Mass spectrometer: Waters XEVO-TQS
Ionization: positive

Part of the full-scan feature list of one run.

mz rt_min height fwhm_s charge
164.249 1.84 1.4e6 7 -
139.799 1.84 1.2e6 7 -
132.439 1.85 2.4e6 32 -
120.790 1.85 2.2e6 13 -
124.886 1.85 1.7e6 8 -
195.036 1.85 1.6e6 8 -
146.840 1.85 1.6e6 17 -
172.762 1.85 1.3e6 15 -
120.726 1.87 1.9e6 25 -
177.690 1.87 1.6e6 17 -
274.530 1.87 1.4e6 13 -
174.362 1.89 2.7e6 11 -
118.806 1.89 2.1e6 24 -
173.978 1.89 2.1e6 5 -
138.263 1.89 1.8e6 13 -
194.524 1.89 1.5e6 18 -
161.689 1.90 2.9e6 18 -
179.226 1.90 2.2e6 7 -
274.594 1.90 1.9e6 13 -
178.586 1.90 1.6e6 9 -
279.266 1.92 2.9e6 19 -
149.528 1.92 2.7e6 183 -
159.385 1.92 2.4e6 6 -
173.850 1.92 2.1e6 21 -
178.138 1.92 1.9e6 20 -
177.754 1.92 1.8e6 12 -
192.283 1.92 1.6e6 9 -
139.095 1.94 2.3e6 39 -
161.433 1.94 2.2e6 14 -
216.413 1.94 1.9e6 15 -
194.844 1.94 1.7e6 23 -
282.659 1.94 1.7e6 5 -
120.470 1.94 1.4e6 13 -
216.605 1.96 3.8e6 27 -
162.201 1.96 2.5e6 10 -
175.386 1.96 2.5e6 28 -
139.671 1.96 2.1e6 4 -
149.656 1.97 2.9e6 30 -
118.742 1.97 2.8e6 15 -
226.974 1.97 2.6e6 14 -
